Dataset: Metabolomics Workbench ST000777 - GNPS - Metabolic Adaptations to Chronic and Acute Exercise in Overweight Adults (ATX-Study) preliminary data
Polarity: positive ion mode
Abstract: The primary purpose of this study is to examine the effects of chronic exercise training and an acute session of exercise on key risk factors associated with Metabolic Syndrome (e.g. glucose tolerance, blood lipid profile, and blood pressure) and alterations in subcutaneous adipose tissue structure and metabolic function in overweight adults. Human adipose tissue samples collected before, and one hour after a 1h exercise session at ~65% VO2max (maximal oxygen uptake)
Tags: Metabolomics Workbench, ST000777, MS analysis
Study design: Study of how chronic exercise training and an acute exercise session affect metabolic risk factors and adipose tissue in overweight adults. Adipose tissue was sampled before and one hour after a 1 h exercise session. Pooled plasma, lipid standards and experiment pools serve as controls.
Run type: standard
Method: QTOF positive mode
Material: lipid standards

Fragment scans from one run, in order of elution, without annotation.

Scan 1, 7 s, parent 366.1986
88.1139:18 157.9682:3 194.9196:7 199.0140:7 201.0426:10 223.1099:7 279.0911:100 296.9201:4 366.1954:92

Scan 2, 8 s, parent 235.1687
57.0754:6 98.9717:3 175.0012:11 235.1682:100

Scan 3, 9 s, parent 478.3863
88.1134:28 357.9875:23 373.9412:4 478.3875:100

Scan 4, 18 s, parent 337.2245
216.9374:100 254.1407:29 276.9958:26 279.0842:35

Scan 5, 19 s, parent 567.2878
83.0506:3 111.0429:9 155.0701:40 173.0804:36 199.0961:4 208.0993:3 217.1057:42 261.1309:6 262.1387:3 316.1443:7 323.1636:3 345.1546:7 386.6987:2 389.1837:10 424.1974:8 424.7034:5 433.2105:31 477.2347:18 494.7439:3 507.0165:4 532.2454:6 541.2590:3 549.7726:18 550.2672:4 558.7767:28 559.2711:7 561.2438:17 567.2890:100

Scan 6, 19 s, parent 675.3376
111.0435:3 149.0670:2 155.0693:17 156.0771:2 173.0797:12 199.0917:3 208.0962:3 217.1080:28 261.1345:7 296.1715:2 345.1642:5 389.1753:14 433.2088:26 477.2178:5 477.2390:8 532.2535:2 549.7722:5 561.2505:2 605.2658:2 605.3046:6 640.3195:3 649.3013:31 650.3070:4 657.8218:20 658.2902:3 658.3401:4 666.8287:3 675.3365:100

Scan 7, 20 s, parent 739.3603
117.0900:2 155.0698:9 156.0749:3 173.0789:8 177.1183:1 208.1006:2 217.1097:16 261.1250:4 297.1293:1 316.1481:7 389.1805:8 433.1975:7 433.2123:2 649.2852:3 649.3128:13 684.3347:4 693.3545:5 722.2480:5 734.8752:7 739.3593:100

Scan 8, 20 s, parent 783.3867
155.0697:8 173.0844:5 208.0963:1 217.1051:6 217.1190:1 261.1307:2 389.1710:3 389.1870:10 424.2119:1 433.1985:14 433.2156:2 477.2371:4 561.2472:2 563.2653:2 605.3057:2 647.2620:8 649.3068:22 657.8006:3 657.8368:2 671.3211:2 710.8496:1 723.2309:1 765.8629:4 774.8032:3 774.8503:3 777.3423:1 777.3589:3 783.3826:100

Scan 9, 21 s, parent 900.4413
173.0805:5 269.0041:9 433.0203:3 433.2054:3 515.0024:3 649.3176:13 679.0227:8 735.3057:2 821.3571:9 865.3740:4 865.4072:14 880.1952:2 900.4343:100

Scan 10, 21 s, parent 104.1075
56.0525:3 58.0646:72 59.0726:4 60.0804:100

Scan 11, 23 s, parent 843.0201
268.9984:35 432.9880:7 433.0027:3 514.9854:18 515.0129:50 679.0282:12 782.8977:4 843.0306:100

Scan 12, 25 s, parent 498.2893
155.0673:8 173.0779:7 186.9994:2 217.1134:15 261.1342:4 305.1678:3 316.8989:3 372.9678:9 416.0594:3 437.2452:5 481.2563:4 498.2875:100

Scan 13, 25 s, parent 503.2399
104.9884:2 128.9554:3 256.9633:20 257.0754:3 262.9797:27 338.9666:52 344.9773:2 344.9911:7 420.9713:100 442.9465:4 503.2402:46

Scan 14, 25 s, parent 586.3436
155.0649:1 155.0749:5 173.0796:3 200.0867:2 200.1635:1 217.1066:2 261.1245:4 409.1655:39 437.2511:3 503.9860:3 569.3100:21 586.3419:100

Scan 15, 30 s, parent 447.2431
59.0613:4 59.0706:1 60.0851:1 105.0658:1 119.0466:4 326.8967:6 388.1887:13 430.1943:11 447.2412:100

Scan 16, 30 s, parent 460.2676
74.0942:2 74.1022:9 119.0847:14 387.1769:7 415.2169:32 460.2659:100

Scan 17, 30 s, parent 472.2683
121.0639:41 315.1833:100

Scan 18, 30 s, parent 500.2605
93.0767:6 117.0904:28 233.1775:30 281.0979:11 387.1964:13 395.9268:39 440.0956:55 483.3608:100

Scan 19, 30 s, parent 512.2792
100.1141:18 327.0920:67 327.2005:100

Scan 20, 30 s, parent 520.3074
58.0749:11 88.1135:100 520.3073:63

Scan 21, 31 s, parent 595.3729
127.1247:2 209.2010:100 409.1530:21 414.9625:14 535.1530:7 578.1421:14

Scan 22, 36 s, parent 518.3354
102.1293:18 104.1073:73 132.1095:6 132.1347:25 415.2173:100 477.1285:60 477.1562:48

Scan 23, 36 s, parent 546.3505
115.0912:4 132.1384:2 343.1233:5 426.1286:36 486.1550:100 510.0985:18 529.3359:8 546.3503:38

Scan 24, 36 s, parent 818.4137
105.0717:2 119.0866:9 281.1421:7 387.1807:23 404.2043:21 415.2083:100 432.2360:50 818.4106:37

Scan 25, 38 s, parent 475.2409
59.0583:22 88.1117:72 256.9557:11 415.2138:43 416.2164:100

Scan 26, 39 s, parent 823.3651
409.1474:4 409.1669:20 437.1924:100 823.3586:40

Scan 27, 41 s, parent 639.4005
225.1942:100 535.1408:51 535.1907:7 579.1031:3 639.4083:38

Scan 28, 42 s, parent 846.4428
119.0850:13 135.0808:3 281.1406:9 415.2117:100 432.2392:44 846.4430:41

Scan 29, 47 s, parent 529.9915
83.0860:7 100.1109:79 102.1263:3 210.9208:15 529.9877:100

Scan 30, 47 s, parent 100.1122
53.0411:4 55.0571:100 83.0876:73 100.1146:67

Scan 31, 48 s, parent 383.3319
130.9303:5 158.9330:8 172.9489:5 172.9790:43 214.9535:12 216.9914:9 218.9439:3 260.9634:13 322.9901:62 383.3288:100

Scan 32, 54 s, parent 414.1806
88.1135:100 102.1301:22 119.0857:5 247.1372:3 285.1551:15 291.8580:15 335.8580:4 353.8618:8 353.9379:52 353.9508:28 369.9742:17 396.9269:4 414.1833:61

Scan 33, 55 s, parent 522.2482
88.1144:4 105.0697:10 385.1724:44 505.2298:100 522.2422:87

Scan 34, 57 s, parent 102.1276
58.0682:1 60.0473:47 60.0829:17 102.1294:100

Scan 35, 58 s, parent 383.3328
130.9325:30 154.9335:10 172.9791:32 174.9200:7 190.9917:11 234.9747:20 256.9698:19 260.9574:4 262.9791:4 322.9967:35 323.0300:9 366.2287:10 383.3346:100

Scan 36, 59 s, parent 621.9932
100.1124:61 233.1932:62 604.4203:100 621.9844:25

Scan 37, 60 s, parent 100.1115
53.0407:4 53.0507:2 55.0569:100 83.0870:82 100.1141:89

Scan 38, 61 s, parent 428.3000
88.1104:4 100.1089:27 102.1339:12 271.1456:33 299.1409:28 299.1574:7 428.3026:100

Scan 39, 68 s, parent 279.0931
57.0714:3 57.0759:3 98.9762:24 121.0263:3 149.0235:100 158.9965:20 159.0317:22 167.0335:3 201.0445:6 205.0865:21 219.0528:14 219.0883:10 223.0986:6 279.0944:14

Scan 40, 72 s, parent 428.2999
102.1268:13 165.0924:7 271.1424:5 271.1667:23 428.3037:100

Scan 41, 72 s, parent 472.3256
307.9313:5 472.3276:100

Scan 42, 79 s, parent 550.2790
119.0849:25 256.9651:37 429.9127:18 429.9434:4 533.2607:100 550.2764:33

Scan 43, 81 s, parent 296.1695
88.0745:10 131.0682:20 149.0230:4 279.1578:17 296.1677:100

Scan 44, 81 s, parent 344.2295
98.9836:48 152.0632:5 153.0726:9 174.9899:35 215.0266:8 228.0917:3 233.0394:4 250.9993:33 251.0456:6 327.0069:100 327.0797:100 327.2253:3

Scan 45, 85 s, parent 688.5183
89.0608:1 133.0834:7 177.1186:6 411.3102:3 503.3018:22 503.3497:7 505.3513:2 671.5105:10 688.5182:100

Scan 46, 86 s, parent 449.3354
328.9398:54 449.3385:100

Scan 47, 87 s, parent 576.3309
88.0765:2 88.1129:32 516.0958:3 576.3340:100

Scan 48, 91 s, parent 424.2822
155.0117:15 239.1450:16 259.9744:5 407.2531:100 424.2813:60

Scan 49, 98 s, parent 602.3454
100.1120:9 503.2286:4 503.2495:13 602.3456:100

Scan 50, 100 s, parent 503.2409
105.0691:11 119.0863:27 262.9818:11 338.9695:45 339.0005:12 414.9812:14 420.9713:18 424.9076:5 441.0170:9 442.9977:38 503.2419:100

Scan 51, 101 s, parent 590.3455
88.1127:20 530.1836:17 590.3477:100
